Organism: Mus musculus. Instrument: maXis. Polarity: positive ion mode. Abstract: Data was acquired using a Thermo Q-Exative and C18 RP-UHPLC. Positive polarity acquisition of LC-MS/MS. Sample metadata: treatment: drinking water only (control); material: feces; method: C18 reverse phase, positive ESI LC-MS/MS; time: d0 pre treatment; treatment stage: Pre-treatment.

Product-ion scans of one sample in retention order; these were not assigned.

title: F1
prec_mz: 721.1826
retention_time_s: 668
peakList:
- [99.0923, 7]
- [117.0949, 10]
- [275.1970, 6]
- [354.4240, 7]
- [373.2541, 6]
- [409.7849, 6]
- [429.2886, 7]
- [431.8024, 6]
- [460.3231, 12]
- [467.8274, 8]
- [518.8594, 6]
- [528.3166, 6]
- [563.3998, 13]
- [721.1816, 100]

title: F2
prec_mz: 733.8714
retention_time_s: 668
peakList:
- [158.9704, 58]
- [175.1451, 47]
- [179.1185, 46]
- [197.1215, 49]
- [357.2427, 53]
- [389.2595, 42]
- [453.8191, 60]
- [505.3409, 45]
- [549.3622, 45]
- [583.4100, 43]
- [621.4353, 68]
- [686.8253, 45]
- [687.1521, 85]
- [687.4949, 100]

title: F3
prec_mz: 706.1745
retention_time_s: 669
peakList:
- [90.8677, 19]
- [137.1129, 16]
- [157.1122, 17]
- [188.1098, 15]
- [438.8023, 15]
- [447.3075, 24]
- [467.8203, 23]
- [496.8486, 15]
- [525.8821, 15]
- [584.9377, 15]
- [612.4138, 16]
- [687.1498, 20]
- [687.4984, 37]
- [706.1755, 100]

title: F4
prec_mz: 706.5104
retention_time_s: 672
peakList:
- [273.6964, 4]
- [313.2197, 4]
- [380.2576, 5]
- [380.7612, 5]
- [409.2933, 5]
- [438.3069, 9]
- [438.7972, 7]
- [447.3073, 6]
- [467.3296, 5]
- [496.3465, 10]
- [497.3575, 5]
- [621.4426, 8]
- [661.9944, 4]
- [706.5106, 100]

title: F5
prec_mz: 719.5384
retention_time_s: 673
peakList:
- [244.1827, 74]
- [299.1964, 77]
- [322.2126, 83]
- [373.2489, 86]
- [433.3035, 85]
- [438.7991, 87]
- [448.3181, 80]
- [467.3428, 82]
- [489.8542, 93]
- [496.3540, 91]
- [505.3501, 87]
- [518.3657, 100]
- [547.9035, 76]
- [679.4678, 85]

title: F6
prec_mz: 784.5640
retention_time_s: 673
peakList:
- [79.0205, 14]
- [115.0807, 13]
- [117.0598, 15]
- [184.8935, 13]
- [186.1309, 14]
- [312.0207, 13]
- [351.7397, 14]
- [381.2509, 18]
- [496.8699, 13]
- [613.4699, 14]
- [671.9584, 14]
- [720.8404, 16]
- [775.8676, 14]
- [784.5624, 100]

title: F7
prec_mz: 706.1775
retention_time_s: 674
peakList:
- [117.0950, 5]
- [206.1465, 4]
- [351.2422, 4]
- [380.7503, 6]
- [389.2670, 4]
- [400.2866, 4]
- [429.3046, 4]
- [437.3025, 4]
- [447.3066, 7]
- [496.3459, 4]
- [496.8409, 6]
- [505.3578, 4]
- [525.3623, 4]
- [706.1751, 100]

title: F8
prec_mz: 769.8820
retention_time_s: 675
peakList:
- [158.9734, 10]
- [226.9707, 8]
- [252.1791, 8]
- [263.9435, 8]
- [337.2310, 8]
- [445.8155, 8]
- [447.3058, 10]
- [489.8473, 8]
- [504.3531, 10]
- [583.4152, 8]
- [707.1805, 7]
- [720.8469, 11]
- [721.5205, 11]
- [769.8851, 100]

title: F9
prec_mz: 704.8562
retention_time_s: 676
peakList:
- [157.1087, 51]
- [313.2138, 46]
- [322.2150, 66]
- [380.2610, 43]
- [390.2641, 61]
- [409.2831, 100]
- [438.3003, 47]
- [438.8051, 71]
- [447.3104, 80]
- [467.3321, 50]
- [496.3457, 48]
- [505.3531, 66]
- [525.3736, 67]
- [621.4467, 56]

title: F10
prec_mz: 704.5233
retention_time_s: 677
peakList:
- [175.1391, 49]
- [186.1325, 38]
- [322.2106, 33]
- [351.2429, 44]
- [351.7448, 39]
- [389.2708, 100]
- [409.2852, 34]
- [438.3030, 73]
- [447.3103, 51]
- [448.3152, 48]
- [467.3291, 82]
- [467.8231, 34]
- [496.3480, 74]
- [505.3554, 44]

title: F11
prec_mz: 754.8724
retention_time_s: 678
peakList:
- [186.1306, 9]
- [409.2731, 7]
- [453.3052, 11]
- [460.3301, 7]
- [491.3630, 9]
- [505.3467, 7]
- [511.3484, 8]
- [554.3946, 8]
- [621.4285, 8]
- [706.1703, 10]
- [706.5162, 19]
- [706.8455, 8]
- [721.5279, 8]
- [754.8763, 100]

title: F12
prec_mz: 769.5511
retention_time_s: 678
peakList:
- [108.0863, 11]
- [165.1060, 12]
- [267.8535, 11]
- [331.2385, 13]
- [417.8031, 12]
- [438.8063, 11]
- [525.8741, 12]
- [582.4036, 11]
- [622.4400, 14]
- [705.4859, 12]
- [706.4578, 12]
- [720.8510, 20]
- [721.2008, 16]
- [769.5478, 100]

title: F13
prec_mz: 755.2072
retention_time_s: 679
peakList:
- [106.0722, 8]
- [108.0883, 10]
- [369.0106, 9]
- [371.2710, 9]
- [467.3210, 12]
- [505.3416, 12]
- [525.3695, 11]
- [540.8747, 9]
- [660.5085, 10]
- [706.5067, 22]
- [706.8398, 12]
- [707.5203, 9]
- [708.8048, 9]
- [755.2059, 100]

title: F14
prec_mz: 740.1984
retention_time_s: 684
peakList:
- [191.0446, 13]
- [228.8294, 13]
- [380.2637, 15]
- [389.2673, 16]
- [459.3026, 14]
- [489.3441, 13]
- [554.8907, 15]
- [563.3972, 14]
- [576.3979, 13]
- [634.4337, 15]
- [696.1442, 12]
- [737.0244, 24]
- [737.5427, 15]
- [740.2000, 100]

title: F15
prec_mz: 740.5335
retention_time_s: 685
peakList:
- [215.1524, 6]
- [364.2457, 7]
- [373.2445, 11]
- [380.2655, 11]
- [389.2690, 8]
- [417.2827, 6]
- [460.8246, 8]
- [496.3388, 7]
- [518.8731, 15]
- [554.4503, 6]
- [563.3964, 6]
- [669.2282, 7]
- [709.8164, 7]
- [740.5311, 100]

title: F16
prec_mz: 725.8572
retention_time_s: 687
peakList:
- [158.9737, 15]
- [175.9718, 10]
- [327.2447, 10]
- [408.2892, 9]
- [409.2873, 9]
- [438.3135, 13]
- [467.3234, 11]
- [525.8690, 14]
- [554.8969, 9]
- [563.3953, 12]
- [564.4111, 15]
- [706.5031, 15]
- [724.3328, 10]
- [725.8568, 100]

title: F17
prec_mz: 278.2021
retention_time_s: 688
peakList:
- [91.0589, 30]
- [105.0747, 56]
- [117.0751, 51]
- [129.0753, 25]
- [178.0850, 53]
- [179.0928, 41]
- [191.0943, 100]
- [192.1006, 39]
- [203.0941, 51]
- [204.1018, 26]
- [205.1104, 71]
- [218.1192, 57]
- [233.1434, 70]
- [278.2010, 28]

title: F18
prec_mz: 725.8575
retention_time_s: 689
peakList:
- [158.9720, 15]
- [175.1396, 6]
- [186.1332, 12]
- [380.2607, 7]
- [438.3028, 6]
- [467.3299, 10]
- [496.3398, 16]
- [503.3398, 7]
- [505.3537, 7]
- [563.3955, 8]
- [679.4805, 7]
- [722.5637, 7]
- [723.0073, 7]
- [725.8582, 100]

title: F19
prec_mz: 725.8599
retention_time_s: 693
peakList:
- [322.2194, 4]
- [371.2603, 4]
- [379.7430, 4]
- [389.2650, 4]
- [409.2821, 4]
- [409.7837, 4]
- [429.2999, 5]
- [438.3098, 8]
- [467.3210, 5]
- [555.3972, 4]
- [555.4674, 4]
- [563.3936, 5]
- [641.4612, 4]
- [725.8590, 100]

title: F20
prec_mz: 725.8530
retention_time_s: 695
peakList:
- [157.1062, 5]
- [215.1506, 4]
- [371.2468, 6]
- [380.7599, 5]
- [438.2952, 9]
- [438.8033, 5]
- [467.3241, 7]
- [467.8210, 4]
- [496.3438, 4]
- [505.3528, 6]
- [554.3876, 6]
- [583.9095, 5]
- [679.4889, 4]
- [725.8510, 100]

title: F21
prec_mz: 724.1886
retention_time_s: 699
peakList:
- [117.0954, 79]
- [186.1271, 84]
- [351.2316, 61]
- [351.7304, 84]
- [380.2606, 100]
- [380.7520, 81]
- [438.2960, 72]
- [438.7858, 71]
- [466.8361, 71]
- [496.3445, 69]
- [516.3455, 91]
- [554.8805, 86]
- [563.3840, 69]
- [721.1601, 83]

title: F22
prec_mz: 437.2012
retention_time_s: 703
peakList:
- [163.0024, 30]
- [184.8913, 31]
- [203.1858, 15]
- [230.9888, 15]
- [231.1158, 15]
- [237.0069, 15]
- [249.1182, 16]
- [268.1211, 15]
- [325.1451, 16]
- [327.2338, 18]
- [335.2342, 16]
- [337.1880, 17]
- [435.3357, 27]
- [437.2002, 100]

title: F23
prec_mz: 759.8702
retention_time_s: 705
peakList:
- [101.8724, 13]
- [255.0574, 12]
- [315.7014, 13]
- [342.2208, 13]
- [389.2659, 14]
- [409.2745, 17]
- [438.2923, 23]
- [460.3068, 12]
- [461.3152, 19]
- [496.3357, 13]
- [505.3527, 18]
- [547.3752, 15]
- [670.4811, 19]
- [759.8668, 100]

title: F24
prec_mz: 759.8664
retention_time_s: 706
peakList:
- [179.1175, 17]
- [321.2039, 15]
- [400.2663, 17]
- [409.2893, 17]
- [431.2872, 15]
- [439.3045, 25]
- [458.3017, 19]
- [489.3401, 17]
- [495.3275, 15]
- [525.3506, 17]
- [547.8891, 19]
- [718.2390, 17]
- [728.7623, 17]
- [759.8665, 100]

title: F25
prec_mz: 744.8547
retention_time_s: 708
peakList:
- [99.0807, 22]
- [117.0896, 14]
- [273.1975, 14]
- [302.2144, 13]
- [417.7747, 13]
- [438.2914, 18]
- [438.7838, 19]
- [467.3197, 18]
- [472.9290, 13]
- [496.3310, 20]
- [525.8514, 20]
- [621.4331, 15]
- [735.0710, 16]
- [744.8517, 100]

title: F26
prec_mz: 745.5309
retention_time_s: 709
peakList:
- [133.9933, 11]
- [206.1473, 12]
- [244.1863, 11]
- [285.1520, 11]
- [343.7296, 12]
- [363.6552, 12]
- [389.2526, 11]
- [409.2808, 18]
- [438.2920, 12]
- [468.3170, 12]
- [583.4030, 15]
- [583.4401, 13]
- [737.5114, 13]
- [745.5222, 100]

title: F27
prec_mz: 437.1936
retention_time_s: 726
peakList:
- [82.0733, 13]
- [151.0950, 12]
- [161.1007, 13]
- [163.0723, 13]
- [231.1294, 14]
- [255.0533, 16]
- [303.1225, 20]
- [325.2060, 26]
- [343.1762, 13]
- [355.1781, 12]
- [391.1152, 12]
- [394.1483, 13]
- [435.3307, 17]
- [437.1922, 100]

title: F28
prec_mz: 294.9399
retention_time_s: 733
peakList:
- [115.9645, 100]
- [116.9691, 18]
- [117.9619, 54]
- [118.9598, 10]
- [119.9545, 14]
- [119.9789, 10]
- [134.0007, 13]
- [158.9673, 15]
- [178.0708, 11]
- [179.1095, 17]
- [229.9535, 11]
- [247.9700, 12]
- [265.1267, 10]
- [281.1385, 11]

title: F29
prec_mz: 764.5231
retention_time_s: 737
peakList:
- [90.9781, 14]
- [117.0938, 12]
- [158.9609, 11]
- [221.0058, 13]
- [244.1655, 13]
- [409.2733, 15]
- [417.2305, 12]
- [496.3269, 16]
- [516.8412, 12]
- [554.3721, 13]
- [562.3636, 14]
- [699.4994, 15]
- [733.2470, 13]
- [764.5245, 100]

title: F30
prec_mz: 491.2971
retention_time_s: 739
peakList:
- [158.9621, 12]
- [193.0121, 15]
- [198.0155, 12]
- [199.0575, 17]
- [221.0053, 25]
- [221.0892, 14]
- [254.1115, 13]
- [359.1771, 15]
- [360.3297, 13]
- [387.4638, 13]
- [401.2728, 13]
- [488.3294, 12]
- [489.3062, 37]
- [491.2964, 100]
